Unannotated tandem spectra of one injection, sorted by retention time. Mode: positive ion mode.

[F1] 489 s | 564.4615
106.0847 (129), 111.0428 (118), 145.1001 (105), 160.0928 (110), 179.0903 (133), 184.0724 (155), 209.0846 (112), 210.0976 (127), 219.1783 (123), 231.0617 (120), 237.1200 (110), 264.2704 (195), 265.2681 (105), 270.2784 (999), 270.3394 (144), 271.2831 (284), 280.2733 (133), 282.2803 (109), 294.2064 (122), 323.2552 (122), 331.2805 (122), 335.2533 (105), 453.9822 (114), 481.3661 (110), 506.1757 (110), 547.5189 (133), 562.4617 (112), 564.4633 (829)

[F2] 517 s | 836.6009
86.0959 (46), 125.0981 (46), 166.0645 (41), 184.0158 (44), 184.0728 (999), 185.0770 (70), 186.0709 (98), 204.0905 (72), 239.2409 (42), 283.0172 (87), 357.2036 (42), 422.7849 (42), 449.1079 (43), 479.3804 (47), 481.2968 (67), 575.5064 (86), 576.5052 (77), 576.5230 (53), 577.5172 (198), 578.5244 (141), 679.4786 (50), 719.4972 (55), 741.5507 (44), 776.5784 (57), 780.5719 (42), 818.5936 (62), 832.5708 (43), 836.5977 (177)

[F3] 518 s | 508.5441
110.0626 (98), 111.1351 (98), 114.0904 (91), 121.0639 (89), 123.1206 (98), 127.0847 (95), 133.0627 (91), 153.1932 (88), 161.1246 (102), 165.0900 (93), 178.1340 (98), 181.0590 (102), 219.1737 (154), 229.2374 (98), 240.1016 (102), 254.0134 (106), 254.2891 (167), 257.2775 (98), 284.2946 (198), 294.3156 (96), 297.3243 (91), 329.1747 (83), 348.2810 (83), 427.3916 (95), 451.3367 (427), 452.3484 (98), 492.5521 (106), 508.5482 (999)

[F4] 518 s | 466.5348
81.0697 (73), 101.0699 (57), 118.0868 (69), 121.0669 (52), 140.0673 (114), 144.0867 (55), 159.0221 (66), 166.0697 (49), 184.0725 (71), 185.0203 (62), 200.0695 (53), 240.2680 (49), 254.2891 (59), 255.2854 (63), 277.2567 (63), 303.1971 (51), 321.2348 (51), 327.1366 (49), 338.3186 (59), 341.3050 (55), 354.3429 (53), 396.4055 (63), 405.2723 (50), 420.2425 (49), 451.2590 (52), 464.3200 (54), 464.3915 (60), 466.5334 (999)

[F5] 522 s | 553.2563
121.0974 (67), 123.1161 (69), 129.0553 (78), 134.0643 (69), 138.0544 (72), 139.1100 (88), 149.1289 (77), 152.0703 (93), 217.1134 (82), 258.2795 (93), 264.2682 (120), 270.2819 (194), 271.2824 (115), 280.2433 (65), 284.3312 (78), 286.3560 (83), 311.2918 (137), 312.2629 (69), 379.3723 (68), 392.1818 (65), 419.1753 (156), 462.8388 (72), 471.3553 (106), 550.4390 (65), 550.4805 (93), 550.6321 (154), 551.6346 (93), 553.2571 (999)

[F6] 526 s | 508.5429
95.0856 (47), 96.0768 (58), 97.0711 (61), 99.0434 (57), 101.0716 (49), 114.0752 (53), 121.0626 (49), 137.0960 (51), 156.1494 (46), 161.1292 (52), 179.0659 (55), 204.0871 (54), 225.8962 (46), 233.1507 (72), 254.2810 (50), 254.9862 (50), 256.2621 (96), 264.1452 (54), 270.3126 (65), 279.1058 (51), 284.2948 (51), 285.2924 (47), 372.1657 (46), 381.3330 (54), 391.2052 (51), 466.3038 (47), 492.5471 (75), 508.5460 (999)

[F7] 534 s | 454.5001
85.0294 (165), 85.0991 (120), 111.1161 (120), 129.0688 (135), 135.1148 (133), 141.1242 (127), 171.1414 (186), 179.1408 (144), 199.1454 (137), 203.0977 (156), 214.1856 (167), 223.2129 (129), 226.1926 (122), 226.2546 (291), 227.2580 (175), 235.0126 (135), 254.2827 (245), 263.2452 (129), 268.1606 (131), 280.2966 (127), 336.3031 (160), 350.2943 (129), 389.2859 (131), 402.3521 (122), 436.4946 (127), 437.4995 (228), 452.5140 (215), 454.4975 (999)

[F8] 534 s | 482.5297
95.0820 (108), 107.0800 (90), 113.0586 (95), 121.0690 (91), 135.1144 (114), 141.0675 (196), 165.1282 (108), 167.1472 (95), 205.1909 (93), 228.2391 (90), 236.1262 (163), 254.2788 (166), 255.0884 (100), 258.2793 (101), 310.3165 (93), 320.3445 (91), 326.3100 (118), 327.1723 (98), 329.1925 (106), 356.1635 (98), 410.3782 (109), 462.4326 (96), 465.5202 (118), 466.3676 (166), 480.2596 (100), 480.5553 (157), 480.6692 (103), 482.5317 (999)

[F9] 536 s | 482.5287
101.0658 (152), 104.0573 (164), 104.1080 (135), 105.0695 (128), 109.1033 (142), 118.0867 (159), 123.1205 (135), 135.1389 (157), 168.1690 (130), 175.1116 (147), 181.0909 (130), 226.2589 (311), 242.3057 (145), 249.1515 (147), 250.1094 (180), 258.2729 (233), 286.3123 (218), 292.9699 (130), 341.2975 (145), 364.3225 (164), 396.3537 (154), 437.3483 (133), 464.5121 (216), 465.3439 (140), 465.5212 (318), 479.4497 (130), 480.5512 (372), 482.5311 (999)

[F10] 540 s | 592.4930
101.0579 (318), 133.1063 (199), 155.0713 (175), 184.0537 (157), 207.1221 (160), 208.1373 (186), 208.1746 (168), 216.1336 (145), 226.2436 (147), 240.0770 (152), 241.1192 (175), 264.2656 (160), 265.0967 (160), 265.1445 (449), 275.2281 (147), 298.3089 (761), 304.2919 (165), 309.2497 (173), 313.2827 (186), 327.1151 (152), 338.1943 (181), 343.9543 (170), 369.3480 (170), 408.2391 (155), 509.4012 (217), 533.3697 (183), 574.4764 (165), 592.4901 (999)

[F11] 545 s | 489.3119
93.0633 (95), 94.0554 (96), 101.0738 (99), 109.0990 (92), 113.0966 (109), 123.1204 (110), 132.0994 (124), 138.1082 (92), 157.0452 (84), 157.0722 (101), 176.0993 (84), 183.1752 (90), 199.0506 (84), 201.0527 (87), 213.1249 (99), 237.1167 (99), 252.2041 (84), 254.2574 (121), 266.1362 (95), 267.0465 (130), 273.7029 (125), 353.2991 (90), 429.3328 (95), 447.1002 (86), 448.1769 (104), 487.3851 (142), 487.3997 (156), 489.3114 (999)

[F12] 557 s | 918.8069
87.0965 (38), 89.1041 (45), 184.0723 (75), 186.0868 (44), 204.0890 (38), 264.2909 (42), 266.0064 (38), 300.1513 (37), 351.2172 (41), 377.2601 (52), 378.2744 (62), 378.3329 (74), 381.2959 (64), 406.3352 (44), 454.2570 (46), 494.5610 (38), 560.5002 (999), 561.5043 (366), 561.5798 (40), 562.5107 (94), 575.4998 (39), 576.5211 (40), 576.5735 (44), 590.5223 (42), 602.5924 (51), 620.5940 (47), 629.3700 (41), 725.5605 (39)

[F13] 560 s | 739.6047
109.1012 (35), 120.9663 (46), 133.1005 (31), 135.1155 (44), 164.0098 (93), 177.1616 (47), 184.0731 (285), 185.0781 (60), 186.0754 (38), 203.1792 (63), 263.2346 (31), 313.2676 (54), 335.2214 (36), 337.2820 (35), 339.2971 (31), 341.3057 (41), 381.2973 (999), 382.3005 (137), 383.3089 (64), 575.5074 (32), 597.4804 (46), 599.5005 (109), 600.5090 (44), 601.5167 (470), 602.5188 (99), 603.5353 (74), 695.4659 (77), 696.4633 (35)

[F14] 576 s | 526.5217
105.0696 (111), 161.0564 (103), 177.0899 (106), 179.1728 (152), 183.1297 (118), 189.1201 (101), 207.0704 (104), 225.0802 (129), 249.1408 (136), 254.2827 (109), 255.2345 (222), 268.2963 (166), 268.3212 (104), 270.2802 (265), 271.2855 (187), 283.2664 (164), 284.2676 (162), 284.2911 (123), 287.2010 (118), 354.2978 (116), 366.6841 (104), 369.3268 (113), 477.9885 (126), 507.5407 (147), 522.5973 (106), 523.6042 (999), 524.5856 (416), 526.5197 (428)

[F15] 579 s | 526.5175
98.0943 (90), 119.0888 (104), 120.0800 (95), 132.1057 (95), 135.1226 (98), 145.0999 (93), 157.0992 (89), 202.0393 (87), 268.3007 (141), 268.3295 (101), 269.1702 (98), 270.2770 (283), 271.2848 (151), 274.0515 (87), 283.2627 (498), 301.2750 (101), 348.9855 (98), 381.3319 (141), 383.3273 (133), 394.4164 (89), 463.4242 (101), 493.5226 (105), 506.5685 (200), 521.6218 (114), 522.5957 (157), 523.5986 (999), 524.6003 (439), 526.5252 (265)

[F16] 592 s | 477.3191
70.0226 (134), 96.0633 (130), 120.0824 (214), 124.0899 (173), 125.0633 (134), 135.0465 (115), 153.0529 (378), 163.0757 (125), 166.0951 (140), 172.0631 (142), 179.0662 (121), 192.9776 (117), 221.1860 (113), 224.1284 (136), 236.1108 (113), 270.3066 (125), 283.1793 (132), 332.3014 (121), 365.1949 (236), 383.2343 (140), 387.3781 (148), 432.3638 (183), 434.3478 (115), 445.2655 (117), 474.4702 (119), 475.3355 (152), 475.3682 (162), 477.3179 (999)

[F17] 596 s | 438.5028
87.0724 (159), 105.0695 (119), 107.0839 (124), 117.0907 (103), 131.0819 (193), 135.0788 (121), 153.0847 (111), 166.0822 (122), 169.0723 (130), 179.1861 (103), 189.1664 (111), 197.9241 (124), 198.9405 (111), 208.2115 (113), 219.1566 (113), 226.2540 (155), 240.2707 (163), 242.2884 (107), 257.1878 (109), 268.2775 (128), 294.3130 (207), 298.2733 (184), 307.2215 (197), 340.3296 (126), 366.3527 (109), 395.3252 (107), 422.3716 (115), 438.5021 (999)

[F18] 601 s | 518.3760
90.8957 (88), 93.0670 (88), 107.0881 (94), 108.0530 (91), 109.9165 (96), 124.0841 (94), 163.1035 (102), 189.1637 (99), 195.1207 (96), 215.1741 (88), 240.1135 (90), 249.0664 (119), 249.1732 (91), 254.1366 (99), 264.2666 (234), 265.2684 (93), 305.1281 (385), 306.1301 (132), 333.2222 (88), 361.1937 (999), 362.1944 (508), 363.1931 (96), 417.2543 (684), 418.2553 (126), 473.3183 (376), 515.3957 (96), 516.3498 (102), 516.4031 (126)

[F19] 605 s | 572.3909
101.0716 (112), 105.0716 (93), 118.0649 (160), 133.1059 (122), 148.0479 (165), 190.1134 (107), 199.2124 (103), 202.1213 (199), 230.1161 (154), 237.0797 (119), 248.1276 (290), 248.7495 (107), 266.1381 (304), 267.1434 (149), 284.2636 (96), 288.1239 (177), 311.2945 (128), 317.1700 (171), 348.1503 (128), 400.2440 (210), 401.2413 (125), 402.2556 (120), 460.2630 (258), 461.2639 (119), 512.3679 (206), 553.5297 (99), 557.6435 (94), 572.3896 (999)

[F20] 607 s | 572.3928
97.1008 (68), 109.0993 (79), 117.0566 (68), 120.0847 (107), 135.0791 (63), 202.1234 (247), 230.1164 (79), 239.0526 (76), 248.1301 (197), 249.1352 (65), 266.1415 (181), 311.2897 (88), 313.3215 (77), 317.1719 (133), 334.1235 (66), 348.1410 (150), 400.2519 (74), 460.2645 (166), 480.5086 (73), 483.3713 (66), 512.3666 (239), 513.3738 (117), 527.3478 (80), 527.4063 (65), 555.8254 (64), 570.5316 (85), 570.6027 (112), 572.3915 (999)

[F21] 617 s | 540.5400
85.0642 (49), 88.0807 (52), 101.0687 (80), 121.0667 (50), 132.1025 (71), 133.1038 (65), 145.0665 (53), 155.1057 (50), 213.0901 (57), 252.2686 (82), 264.2682 (999), 265.2694 (334), 268.3036 (48), 281.3057 (56), 282.2805 (279), 282.3144 (159), 283.2833 (75), 285.2954 (76), 286.3099 (62), 520.5040 (59), 520.5845 (94), 521.5801 (52), 521.6857 (51), 537.5651 (57), 537.6223 (74), 538.5896 (647), 538.6498 (71), 540.5475 (228)

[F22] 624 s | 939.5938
108.0552 (92), 133.0833 (94), 165.1231 (89), 177.0768 (96), 203.1288 (85), 250.2666 (104), 269.2326 (101), 351.1096 (84), 396.2034 (85), 415.1775 (121), 457.8573 (121), 462.3215 (101), 471.2324 (237), 527.1212 (90), 528.3055 (152), 529.3066 (87), 529.3383 (96), 575.4993 (123), 581.2543 (108), 583.3650 (171), 633.3915 (87), 637.2983 (114), 638.3030 (135), 723.4784 (85), 732.4188 (106), 758.5587 (87), 762.4868 (94), 939.5927 (999)

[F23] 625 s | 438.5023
132.0895 (52), 134.0639 (55), 144.1006 (41), 195.1176 (46), 198.2091 (41), 204.0785 (44), 212.1506 (44), 214.2542 (117), 215.2628 (49), 227.2576 (43), 241.2127 (53), 242.2784 (75), 249.0157 (50), 270.3224 (46), 275.3261 (48), 287.3148 (50), 290.2570 (47), 324.3293 (61), 335.3260 (41), 350.3455 (42), 394.3055 (48), 394.4204 (71), 395.2455 (41), 395.3166 (47), 399.2827 (42), 399.4098 (41), 436.2961 (48), 438.5023 (999)

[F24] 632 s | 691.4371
95.0877 (109), 124.0928 (112), 132.9570 (105), 159.0795 (98), 184.0716 (126), 195.0762 (130), 205.1081 (134), 205.9944 (100), 224.0956 (103), 233.0818 (96), 251.0875 (281), 252.0945 (192), 265.2775 (190), 309.2840 (100), 325.1696 (210), 350.1414 (103), 354.3310 (114), 439.2955 (102), 443.5178 (119), 529.4187 (100), 575.3762 (128), 631.4147 (176), 632.5507 (119), 650.8947 (103), 687.4688 (109), 688.4665 (110), 689.4792 (223), 691.4393 (999)

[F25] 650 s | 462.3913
77.9466 (295), 93.0672 (271), 95.0878 (271), 97.0380 (300), 107.0882 (261), 112.0463 (266), 113.0734 (305), 137.1406 (241), 147.1233 (340), 193.1268 (256), 219.2069 (320), 235.9674 (256), 237.1077 (330), 247.2475 (276), 256.2613 (276), 295.0867 (276), 314.2120 (246), 346.2101 (295), 399.3473 (251), 414.3583 (305), 415.3138 (330), 417.3011 (285), 420.3400 (684), 421.3485 (344), 459.3612 (271), 460.3788 (369), 460.4533 (300), 462.3906 (999)

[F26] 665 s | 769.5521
132.0988 (159), 161.0686 (122), 164.0084 (173), 184.0714 (578), 217.1423 (120), 245.1354 (103), 325.8391 (104), 342.3036 (103), 383.8877 (106), 439.2909 (110), 465.3026 (110), 480.5331 (104), 576.8403 (104), 615.4344 (134), 625.5139 (136), 626.5305 (113), 627.5303 (999), 628.5364 (331), 629.5388 (200), 630.5415 (156), 631.5583 (124), 711.5275 (136), 741.6941 (125), 751.6122 (106), 758.5739 (145), 767.5120 (163), 767.6071 (140), 769.5589 (355)

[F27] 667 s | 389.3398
81.0678 (708), 86.0959 (999), 105.0701 (749), 135.0655 (500), 136.0741 (478), 140.0870 (624), 149.0172 (624), 149.0866 (572), 149.1319 (614), 159.0746 (562), 163.1138 (697), 175.0327 (603), 179.1489 (614), 192.1418 (489), 207.1746 (593), 208.1170 (666), 210.0079 (520), 215.1700 (770), 216.0427 (656), 233.1846 (531), 235.9276 (531), 262.1755 (531), 271.1665 (468), 300.0793 (468), 310.1623 (510), 322.1258 (593), 330.2827 (468), 343.1912 (531)

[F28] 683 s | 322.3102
124.0751 (128), 132.0852 (141), 135.1181 (155), 166.1514 (96), 172.0835 (92), 201.0404 (99), 203.0947 (141), 205.0342 (103), 208.0767 (103), 210.1204 (96), 213.1249 (130), 214.1156 (141), 217.1484 (134), 219.1302 (87), 221.1534 (137), 249.1984 (146), 250.1752 (90), 250.2161 (99), 261.2364 (128), 263.1064 (119), 263.1966 (123), 269.0921 (101), 284.7636 (110), 294.3186 (132), 320.0952 (119), 320.2909 (90), 320.3193 (99), 322.3097 (999)

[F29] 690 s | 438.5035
81.8752 (60), 83.0866 (61), 97.0282 (64), 97.0967 (52), 111.1182 (49), 118.0867 (41), 125.0780 (47), 137.1335 (54), 148.0844 (62), 174.1029 (59), 185.1472 (46), 186.2223 (55), 192.1528 (41), 195.0958 (41), 200.1986 (71), 208.1772 (62), 214.2538 (44), 221.9997 (45), 227.2580 (49), 243.2906 (42), 270.2805 (42), 270.3098 (44), 339.2328 (45), 348.2523 (46), 362.3536 (65), 364.3277 (49), 382.3843 (42), 438.5040 (999)

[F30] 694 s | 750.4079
97.0983 (32), 115.0605 (33), 137.1405 (31), 141.1666 (32), 153.0479 (31), 184.0728 (313), 227.2012 (44), 247.2360 (32), 255.9144 (39), 577.5576 (35), 605.5490 (158), 606.5532 (131), 606.6105 (33), 607.5554 (104), 608.5641 (44), 709.3802 (999), 710.3821 (416), 711.3799 (588), 712.3838 (280), 713.3878 (46), 741.9930 (33), 747.5780 (48), 748.5210 (33), 748.5993 (49)

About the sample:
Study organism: Homo sapiens
MS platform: maXis
Material: fermented food
Food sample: FF6
Dataset: CF Sputum vs. Food
